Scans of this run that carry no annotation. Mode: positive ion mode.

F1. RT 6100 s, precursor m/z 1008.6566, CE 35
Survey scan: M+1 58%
over 50%: [671.448 990.556]
15 to 50%: [681.377 877.397 909.495 849.434]
up to 15%: [653.443 991.707 672.443 582.331]

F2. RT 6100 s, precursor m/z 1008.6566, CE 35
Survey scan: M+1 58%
over 50%: [672.433 991.608]
15 to 50%: [671.410 992.613 673.443 682.398 878.521 910.520]
up to 15%: [583.254 654.471]

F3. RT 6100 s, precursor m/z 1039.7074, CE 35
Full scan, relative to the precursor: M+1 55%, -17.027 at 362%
over 50%: [1020.728 701.536 1021.652 700.416]
15 to 50%: [907.387 702.486 699.668 925.435 810.399 456.185]

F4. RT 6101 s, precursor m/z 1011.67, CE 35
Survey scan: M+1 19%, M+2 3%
over 50%: [673.426 993.508 992.484 672.497]
15 to 50%: [674.524 671.671 879.497 911.614 912.669 683.424]

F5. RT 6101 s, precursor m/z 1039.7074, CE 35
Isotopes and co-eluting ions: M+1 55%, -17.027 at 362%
over 50%: [1022.475 703.502 689.366 927.514]
15 to 50%: [1021.456 701.994 881.577 700.597 908.567 583.871]

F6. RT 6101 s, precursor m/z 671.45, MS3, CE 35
over 50%: [441.312 554.373]
15 to 50%: [653.430 423.147 536.396 395.179 508.130 445.421 526.277]
up to 15%: [227.042]

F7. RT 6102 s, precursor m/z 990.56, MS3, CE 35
over 50%: [653.507]
15 to 50%: [831.432 645.414 972.473 891.383 859.380 663.285 832.144 540.696]
up to 15%: [762.474]

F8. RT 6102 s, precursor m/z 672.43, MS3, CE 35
over 50%: [555.372 442.294 441.300 554.346]
15 to 50%: [537.000 654.397 446.222 509.269 424.196 438.318]

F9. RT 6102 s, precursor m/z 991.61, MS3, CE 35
over 50%: [763.462 762.227 832.222 653.794 973.738 963.619]
15 to 50%: [654.489 646.398 326.319 874.346]

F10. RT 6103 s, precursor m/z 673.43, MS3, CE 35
over 50%: [655.375 443.195 556.435 442.396 555.521]
15 to 50%: [441.673 397.092 457.326 411.161 227.691]

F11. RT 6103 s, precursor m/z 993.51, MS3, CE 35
over 50%: [655.717 861.355 833.953 975.729 894.760 647.017]
15 to 50%: [762.217 862.548 965.130 648.709]

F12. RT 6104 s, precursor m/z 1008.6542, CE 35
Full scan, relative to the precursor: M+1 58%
over 50%: [672.463 991.596 671.462]
15 to 50%: [992.572 673.435 878.462 910.551 682.426 654.519 850.479]

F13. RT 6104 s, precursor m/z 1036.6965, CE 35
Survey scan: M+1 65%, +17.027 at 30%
over 50%: [699.470 1018.511]
15 to 50%: [905.532 923.512 582.322]
up to 15%: [808.522 877.442 681.521 568.386 695.478]

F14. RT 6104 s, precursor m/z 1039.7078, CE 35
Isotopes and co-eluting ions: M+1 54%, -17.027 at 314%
over 50%: [1021.588 701.432 700.396]
15 to 50%: [702.547 908.614 926.652 699.452 925.756]
up to 15%: [880.426 1020.602]

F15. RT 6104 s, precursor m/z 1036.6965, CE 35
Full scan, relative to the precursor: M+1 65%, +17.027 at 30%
over 50%: [699.434 700.435 1019.600]
15 to 50%: [1018.586 905.503 906.555 923.787 568.341 924.564]
up to 15%: [582.626]

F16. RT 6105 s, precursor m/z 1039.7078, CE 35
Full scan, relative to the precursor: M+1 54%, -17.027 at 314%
over 50%: [703.489 702.463 701.279 1022.650 586.514 696.474]
15 to 50%: [700.416 471.208 584.822 795.639]

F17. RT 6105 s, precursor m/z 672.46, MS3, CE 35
over 50%: [442.316 555.376 441.244 654.573]
15 to 50%: [423.775 395.886 509.443 360.392 446.352 537.399]

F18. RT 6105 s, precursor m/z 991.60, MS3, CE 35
over 50%: [654.616 760.754 433.415 763.576 860.550]
15 to 50%: [653.560 832.423 973.961 667.547 761.968]

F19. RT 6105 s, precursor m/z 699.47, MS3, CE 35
over 50%: [455.197 568.341]
15 to 50%: [437.165 681.505 550.241 522.243 409.156 342.050 473.417]
up to 15%: [540.404]

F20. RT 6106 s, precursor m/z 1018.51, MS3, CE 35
over 50%: [1000.605 681.397 905.576 990.573]
15 to 50%: [859.644 887.521 790.717 774.542 659.223 546.232]

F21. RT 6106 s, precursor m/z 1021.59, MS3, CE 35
over 50%: [777.696]
15 to 50%: [684.539 792.575 908.569 993.936 661.042 546.458 791.516 891.030 423.270]

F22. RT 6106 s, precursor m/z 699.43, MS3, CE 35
over 50%: [455.226 568.428]
15 to 50%: [550.312 342.199 437.218 681.573 522.073]
up to 15%: [409.162 540.356 227.073]

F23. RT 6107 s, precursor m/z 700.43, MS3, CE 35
over 50%: [455.268 568.354]
15 to 50%: [681.408 569.335 456.279 342.043 540.506 522.026 550.342]
up to 15%: [436.998]

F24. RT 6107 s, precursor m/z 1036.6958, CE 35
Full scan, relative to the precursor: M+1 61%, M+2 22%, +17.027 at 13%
over 50%: [699.468 1018.555]
15 to 50%: [905.490 923.491 582.419]
up to 15%: [695.405 808.470 877.443 792.387 681.481]

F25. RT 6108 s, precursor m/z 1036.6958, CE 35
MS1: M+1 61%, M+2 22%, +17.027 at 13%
over 50%: [699.459]
15 to 50%: [1018.542 1019.666 923.507 905.539 700.488]
up to 15%: [695.380 582.307 877.427 792.496]

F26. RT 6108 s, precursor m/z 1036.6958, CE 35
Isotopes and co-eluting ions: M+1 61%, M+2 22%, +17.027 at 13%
over 50%: [700.499 699.561 1019.619]
15 to 50%: [1020.633 701.515 906.492 696.368 924.609 878.456 925.678]

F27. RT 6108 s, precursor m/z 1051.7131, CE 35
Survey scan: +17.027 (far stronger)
over 50%: [1035.641 1034.788]
15 to 50%: [809.822 685.206 921.751 694.522 687.864 688.506 922.533 978.625]

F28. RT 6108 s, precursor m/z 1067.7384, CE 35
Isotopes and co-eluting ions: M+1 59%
over 50%: [708.278 701.460 586.760 839.663]
15 to 50%: [702.605]

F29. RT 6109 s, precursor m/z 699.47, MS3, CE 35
over 50%: [455.322]
15 to 50%: [568.423 681.512 437.182 409.092 550.317 342.217]
up to 15%: [522.281 227.138 540.406]

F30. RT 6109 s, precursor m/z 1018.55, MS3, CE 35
over 50%: [681.512 887.549 774.454]
15 to 50%: [905.587 790.433 1000.516 659.352 775.562 546.274 859.431]

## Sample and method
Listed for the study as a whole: food metagenome, blank sample
Instrument: LTQ-FT (Thermo Fisher Scientific)
This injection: food: Natto; organism: food metagenome
Data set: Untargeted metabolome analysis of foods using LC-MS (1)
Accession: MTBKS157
